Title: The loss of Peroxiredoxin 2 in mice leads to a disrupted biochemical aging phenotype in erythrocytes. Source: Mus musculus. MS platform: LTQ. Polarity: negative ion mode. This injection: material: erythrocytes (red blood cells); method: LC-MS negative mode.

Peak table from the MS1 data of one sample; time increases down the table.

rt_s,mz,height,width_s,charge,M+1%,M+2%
364,413.1,9.4e3,3,-,-,-
364,393.6,8.8e3,5,-,-,-
364,780.3,8.5e3,5,-,-,-
364,650.7,8.2e3,8,-,-,-
364,370.9,8.0e3,5,-,-,-
364,855.1,6.0e3,5,-,-,-
364,378.4,5.3e3,2,-,-,-
364,263.1,5.2e3,4,-,-,-
364,287.3,5.2e3,13,-,-,-
364,236.1,4.6e3,2,-,-,-
364,689.1,3.8e3,3,-,-,-
364,641.3,3.7e3,7,-,-,-
364,472.3,3.6e3,3,-,-,-
364,432.8,3.0e3,2,-,-,-
365,452.3,9.4e3,3,-,-,-
365,877.6,8.4e3,7,1,48,-
365,479.7,7.2e3,3,-,-,-
365,804.6,6.8e3,5,1,68,-
365,610.7,6.7e3,9,-,-,-
365,624.6,6.6e3,2,-,-,-
365,435.4,4.0e3,6,-,-,-
365,449.5,3.0e3,2,-,-,-
365,566.4,1.1e4,2,-,-,-
365,342.3,9.5e3,6,-,-,-
365,239.2,8.1e3,6,-,-,-
365,357.3,7.4e3,3,-,-,-
365,613.9,7.1e3,2,-,-,-
365,793.7,6.4e3,4,-,-,-
365,725.5,6.3e3,4,-,-,-
365,811.4,4.9e3,8,-,-,-
365,632.7,3.5e3,3,-,-,-
365,618.9,3.3e3,5,-,-,-
366,396.5,1.4e4,4,-,-,-
366,647.8,1.4e4,9,-,-,-
366,341.6,1.2e4,2,-,-,-
366,857.1,1.1e4,6,-,-,-
366,635.7,1.1e4,12,-,-,-
366,690.3,9.1e3,3,-,-,-
366,170.2,9.1e3,12,-,-,-
366,665.7,8.2e3,4,-,-,-
